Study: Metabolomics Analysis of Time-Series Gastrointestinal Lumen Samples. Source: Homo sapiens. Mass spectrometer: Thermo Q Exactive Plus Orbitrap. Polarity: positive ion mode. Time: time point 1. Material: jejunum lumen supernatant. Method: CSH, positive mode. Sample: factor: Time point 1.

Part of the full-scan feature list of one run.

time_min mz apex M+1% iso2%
12.22 355.333 1.2e5 - -
12.22 342.870 2.1e5 - -
12.22 386.384 1.5e5 - -
12.23 372.048 1.6e5 - -
12.23 304.176 1.3e5 - -
12.23 1097.949 1.3e5 - -
12.23 299.279 7.3e4 - -
12.24 160.015 2.0e5 - -
12.24 159.027 1.5e5 - -
12.24 188.129 1.1e5 - -
12.25 218.921 3.8e5 - -
12.25 291.244 2.6e5 - -
12.25 167.035 2.4e5 - -
12.25 466.381 1.4e5 - -
12.25 354.313 1.1e5 - -
12.25 166.160 1.1e5 - -
12.25 206.895 1.6e5 - -
12.25 238.069 1.1e5 - -
12.26 343.333 1.9e5 - -
12.26 391.256 1.8e5 - -
12.26 495.416 1.4e5 - -
12.26 130.154 1.3e5 - -
12.26 233.122 1.3e5 - -
12.26 164.137 1.3e5 - -
12.27 399.360 1.7e5 - -
12.27 478.431 1.6e5 - -
12.28 200.074 4.4e5 - -
12.28 281.268 3.1e5 16 -
12.28 181.170 2.3e5 - -
12.28 228.233 1.6e5 - -
12.28 400.829 1.3e5 - -
12.28 362.019 1.1e5 - -
12.29 283.275 4.7e5 - -
12.29 210.059 1.8e5 - -
12.29 130.165 1.5e5 - -
12.29 402.826 1.3e5 - -
12.29 256.264 1.2e5 - -
12.30 153.139 4.9e5 - -
12.30 227.207 3.8e5 - -
12.30 138.128 2.3e5 - -
12.30 215.106 1.7e5 - -
12.30 398.384 1.7e5 - -
12.30 254.249 1.7e5 - -
12.30 214.113 1.6e5 - -
12.30 256.047 1.5e5 - -
12.30 470.814 1.3e5 - -
12.31 294.244 4.1e5 - -
12.31 506.422 2.0e5 - -
12.31 312.254 1.9e5 - -
12.31 159.027 1.8e5 - -
12.31 314.270 1.2e5 - -
12.31 356.317 1.2e5 - -
12.31 520.438 7.5e4 - -
12.31 284.994 7.4e4 - -
12.31 310.239 1.9e5 - -
12.31 258.128 1.2e5 - -
12.33 399.396 3.5e5 - -
12.34 213.192 2.2e5 - -
12.34 214.065 2.0e5 - -
12.34 268.228 1.7e5 - -
12.34 230.102 1.4e5 - -
12.34 172.134 1.5e5 - -
12.34 130.164 1.4e5 - -
12.34 198.957 1.2e5 - -
12.35 556.862 3.2e5 - -
12.35 367.337 2.5e5 - -
12.35 177.022 1.8e5 - -
12.35 209.081 1.8e5 - -
12.35 123.102 1.0e5 - -
12.36 501.410 1.7e5 - -
12.36 263.238 1.4e5 - -
12.36 457.438 1.3e5 - -
12.37 213.228 2.1e5 - -
12.37 130.187 1.2e5 - -
12.37 180.103 1.4e5 - -
12.37 281.260 1.1e5 - -
12.37 217.099 7.2e4 - -
12.38 212.075 4.5e5 - -
12.38 214.061 1.4e5 - -
12.38 197.179 7.4e4 - -
12.39 214.110 3.4e5 - -
12.39 1102.076 3.2e5 - -
12.39 130.162 3.0e5 - -
12.39 1101.071 2.9e5 - -
12.39 1072.021 2.4e5 - -
12.40 142.997 3.6e5 - -
12.40 278.249 1.7e5 - -
12.40 152.144 1.3e5 - -
12.40 284.279 1.3e5 - -
12.40 232.115 1.2e5 - -
12.41 356.317 1.2e5 - -
12.42 130.133 1.2e5 - -
12.42 196.222 9.0e4 - -
12.43 195.186 3.6e5 - -
12.43 412.855 2.6e5 - -
12.44 315.211 5.1e5 - -
12.44 478.845 2.8e5 - -
12.44 401.375 2.7e5 - -
12.44 339.346 2.6e5 - -
12.44 391.256 2.0e5 - -
